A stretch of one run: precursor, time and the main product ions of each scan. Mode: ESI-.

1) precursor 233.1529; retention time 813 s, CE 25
81.0512,0.02
97.0642,0.15
99.9246,0.04
100.9243,0.04
104.1096,0.03
115.9188,0.04
116.9191,0.09
117.9270,0.05
144.9501,0.04
145.9220,0.04
158.9309,0.03
159.0642,0.38
163.0454,0.03
176.9408,0.08
188.9408,0.13
189.1285,0.03
199.8299,0.03
233.1530,1.00

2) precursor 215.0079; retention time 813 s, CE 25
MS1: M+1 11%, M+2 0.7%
214.9591,0.01
215.0079,1.00
215.0562,0.01

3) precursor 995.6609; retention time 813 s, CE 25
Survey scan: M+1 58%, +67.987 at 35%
112.9838,1.00
180.9711,0.10
799.6661,0.17

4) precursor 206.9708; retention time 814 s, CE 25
118.9911,0.16
121.0278,0.06
162.9810,1.00
164.8937,0.08
206.9709,0.46

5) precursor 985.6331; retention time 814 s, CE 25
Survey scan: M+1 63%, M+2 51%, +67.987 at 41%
84.0923,0.06
102.9551,1.00
112.9840,0.14
170.9425,0.10
438.2176,0.07
649.9324,0.08
799.6675,0.42

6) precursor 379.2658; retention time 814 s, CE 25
174.9542,1.00
200.8185,0.06
242.9422,0.20
362.8422,0.06

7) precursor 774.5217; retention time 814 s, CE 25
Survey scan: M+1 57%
126.9033,1.00
168.0409,0.03
707.9182,0.04

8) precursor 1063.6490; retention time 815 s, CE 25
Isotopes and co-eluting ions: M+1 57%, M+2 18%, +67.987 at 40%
112.9838,1.00
180.9711,0.12
248.9586,0.11

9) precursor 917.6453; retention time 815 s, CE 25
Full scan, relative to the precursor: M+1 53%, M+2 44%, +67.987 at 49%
98.0979,0.03
102.9551,1.00
110.9375,0.04
249.8512,0.03
607.3396,0.03
799.6653,0.28

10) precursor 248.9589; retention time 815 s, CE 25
112.9838,1.00
136.9077,0.04
180.9100,0.06

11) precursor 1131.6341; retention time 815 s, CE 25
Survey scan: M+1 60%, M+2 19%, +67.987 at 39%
112.9838,1.00
180.8979,0.06
180.9709,0.18
231.1870,0.04
248.9591,0.30
593.0718,0.04
626.2217,0.04
672.1558,0.04
1100.5905,0.04

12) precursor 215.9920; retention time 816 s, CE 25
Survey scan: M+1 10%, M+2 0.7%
144.0069,0.02
215.9917,1.00

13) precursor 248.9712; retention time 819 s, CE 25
112.9839,0.63
180.9109,0.05
248.9714,1.00

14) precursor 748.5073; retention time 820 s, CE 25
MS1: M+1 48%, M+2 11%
126.9032,1.00

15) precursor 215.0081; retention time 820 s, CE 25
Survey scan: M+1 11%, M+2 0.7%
214.9594,0.01
214.9689,0.01
215.0079,1.00
215.0467,0.01
215.0574,0.01

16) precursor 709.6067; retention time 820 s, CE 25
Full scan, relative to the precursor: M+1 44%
90.9401,0.47
164.0804,0.53
228.9138,1.00
272.7770,0.55
367.9456,0.48
419.2818,0.51
442.6538,0.56

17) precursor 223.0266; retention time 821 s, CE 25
154.9946,0.03
179.1047,0.02
186.8729,0.01
223.0264,1.00

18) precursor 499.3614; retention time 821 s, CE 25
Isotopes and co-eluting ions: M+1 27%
75.9204,0.09
78.0811,0.09
125.0954,1.00
144.8988,0.09
158.9764,0.14
187.0950,0.44
212.1787,0.09
243.1216,0.34
255.2306,0.79
261.1327,0.37
274.7732,0.12
294.8856,0.18
451.4013,0.10
499.3628,0.51

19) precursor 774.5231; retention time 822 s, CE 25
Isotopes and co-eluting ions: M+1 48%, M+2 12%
126.9031,1.00

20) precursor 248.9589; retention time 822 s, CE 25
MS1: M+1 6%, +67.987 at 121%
112.9838,1.00
180.9104,0.11

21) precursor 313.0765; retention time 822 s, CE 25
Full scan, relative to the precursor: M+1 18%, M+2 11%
75.0070,0.17
75.9608,0.03
91.0203,1.00
92.9998,0.11
176.8992,0.10
244.8867,0.08
255.2314,0.06
269.2112,0.05
297.0452,0.07

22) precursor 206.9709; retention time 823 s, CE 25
118.9912,0.16
121.0277,0.06
138.9998,0.07
162.9810,1.00
163.1109,0.03
164.8934,0.08
206.9708,0.43

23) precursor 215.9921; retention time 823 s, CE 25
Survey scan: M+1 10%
144.0073,0.02
215.9915,1.00

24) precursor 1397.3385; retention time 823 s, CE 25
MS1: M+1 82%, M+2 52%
75.9606,0.03
91.0204,0.43
92.9997,0.09
149.0077,0.36
150.0080,0.04
165.0390,0.88
166.0393,0.09
223.0264,1.00
224.0267,0.17
239.0580,0.22
297.0458,0.07

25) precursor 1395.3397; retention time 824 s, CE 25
91.0203,0.43
93.0001,0.08
98.9227,0.09
110.9321,0.08
124.8724,0.08
149.0074,0.39
165.0391,0.80
223.0266,1.00
239.0583,0.16
303.1347,0.08
369.2465,0.07
561.7628,0.08
591.4725,0.09
1144.2964,0.09
1388.2905,0.10

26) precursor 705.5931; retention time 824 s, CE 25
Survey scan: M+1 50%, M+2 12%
77.0306,0.79
78.1106,0.85
110.9268,0.90
563.0867,1.00

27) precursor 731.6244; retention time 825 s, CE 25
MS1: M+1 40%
83.0231,0.16
84.0073,1.00
230.9958,0.13
232.1445,0.12
646.6113,0.32

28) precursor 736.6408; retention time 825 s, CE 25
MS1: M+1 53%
88.9864,0.04
89.0227,1.00
112.9838,0.04

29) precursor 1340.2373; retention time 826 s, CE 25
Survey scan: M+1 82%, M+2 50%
120.9446,0.72
230.8347,1.00
462.3406,0.71
646.6175,1.00

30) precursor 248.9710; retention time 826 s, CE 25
112.9838,1.00
180.9106,0.12
248.9713,0.96

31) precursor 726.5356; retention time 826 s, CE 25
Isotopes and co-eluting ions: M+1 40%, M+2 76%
78.9172,1.00
214.0713,0.04
382.9315,0.04
644.0357,0.04

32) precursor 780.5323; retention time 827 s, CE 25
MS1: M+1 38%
115.9189,0.08
126.9032,1.00
158.9737,0.07

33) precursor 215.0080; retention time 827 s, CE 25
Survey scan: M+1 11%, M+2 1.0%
214.9588,0.01
215.0079,1.00
215.0559,0.01

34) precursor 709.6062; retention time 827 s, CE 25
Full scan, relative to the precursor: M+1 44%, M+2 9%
87.0073,1.00
88.0027,0.46
89.0154,0.41
236.7416,0.45
507.2229,0.40
515.2756,0.46
627.2689,0.42

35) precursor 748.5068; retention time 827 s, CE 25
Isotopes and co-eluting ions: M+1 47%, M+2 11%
126.9032,1.00

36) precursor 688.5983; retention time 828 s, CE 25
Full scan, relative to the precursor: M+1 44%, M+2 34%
75.8463,0.34
92.7352,0.33
110.9366,0.33
122.5056,0.36
149.4718,0.29
207.5385,0.34
214.6917,0.32
236.4439,0.32
269.0038,0.37
301.5478,1.00
688.6059,0.48

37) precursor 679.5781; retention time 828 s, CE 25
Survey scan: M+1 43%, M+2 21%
81.0771,0.74
110.9343,0.76
332.2913,0.69
420.3113,1.00
639.1725,0.78

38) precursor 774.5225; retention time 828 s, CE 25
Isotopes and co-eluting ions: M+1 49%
126.9032,1.00

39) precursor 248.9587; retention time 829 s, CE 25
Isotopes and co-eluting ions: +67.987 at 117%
112.9838,1.00
180.9105,0.11

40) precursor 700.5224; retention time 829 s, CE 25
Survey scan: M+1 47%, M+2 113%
78.9172,1.00
653.6282,0.09
654.6269,0.15

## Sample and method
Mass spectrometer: Thermo Q Exactive Plus Orbitrap
Study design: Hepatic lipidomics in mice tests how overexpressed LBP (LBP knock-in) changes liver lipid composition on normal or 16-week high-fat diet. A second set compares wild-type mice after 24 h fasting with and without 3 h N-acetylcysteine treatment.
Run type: pooled QC
Method: negative mode, reversed phase C18
Run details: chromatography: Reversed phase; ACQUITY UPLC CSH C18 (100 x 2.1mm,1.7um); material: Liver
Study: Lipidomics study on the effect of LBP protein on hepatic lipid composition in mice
